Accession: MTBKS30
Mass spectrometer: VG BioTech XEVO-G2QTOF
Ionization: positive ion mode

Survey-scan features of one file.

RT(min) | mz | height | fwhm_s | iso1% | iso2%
3.05 | 250.129 | 1.6e2 | 10 | - | -
3.05 | 153.126 | 1.5e2 | 12 | - | -
3.06 | 735.167 | 2.6e2 | 6 | - | -
3.06 | 763.131 | 1.7e2 | 9 | - | -
3.06 | 737.184 | 1.5e2 | 9 | - | -
3.08 | 601.092 | 4.2e2 | 7 | - | -
3.08 | 1088.248 | 2.1e2 | 7 | - | -
3.08 | 129.054 | 1.5e2 | 6 | - | -
3.12 | 551.123 | 3.8e2 | 7 | - | -
3.12 | 139.039 | 2.0e2 | 8 | - | -
3.12 | 761.114 | 2.0e2 | 6 | - | -
3.12 | 731.176 | 1.9e2 | 6 | - | -
3.12 | 374.077 | 1.8e2 | 7 | - | -
3.12 | 246.043 | 1.7e2 | 8 | - | -
3.12 | 147.931 | 1.6e2 | 6 | - | -
3.12 | 111.043 | 1.4e2 | 10 | - | -
3.13 | 401.171 | 2.7e2 | 9 | - | -
3.15 | 468.213 | 2.6e2 | 5 | - | -
3.15 | 398.203 | 1.5e2 | 4 | - | -
3.15 | 658.167 | 1.2e2 | 8 | - | -
3.16 | 611.163 | 4.9e2 | 3 | 48 | -
3.16 | 288.016 | 3.4e2 | 8 | - | -
3.16 | 603.218 | 2.8e2 | 6 | - | -
3.16 | 449.039 | 2.3e2 | 6 | - | -
3.16 | 488.121 | 1.8e2 | 7 | - | -
3.16 | 502.253 | 1.3e2 | 5 | - | -
3.16 | 455.030 | 1.3e2 | 6 | - | -
3.17 | 147.044 | 4.6e2 | 5 | - | -
3.17 | 402.187 | 2.2e2 | 4 | - | -
3.17 | 199.989 | 1.8e2 | 8 | - | -
3.17 | 157.050 | 1.7e2 | 7 | - | -
3.17 | 264.122 | 1.6e2 | 5 | - | -
3.17 | 238.055 | 1.3e2 | 5 | - | -
3.18 | 133.063 | 3.4e2 | 8 | - | -
3.18 | 207.144 | 3.2e2 | 7 | - | -
3.18 | 209.152 | 3.0e2 | 3 | - | -
3.18 | 207.104 | 1.4e2 | 6 | - | -
3.18 | 393.169 | 1.3e2 | 3 | - | -
3.19 | 157.999 | 2.5e2 | 6 | - | -
3.20 | 181.087 | 4.8e2 | 3 | - | -
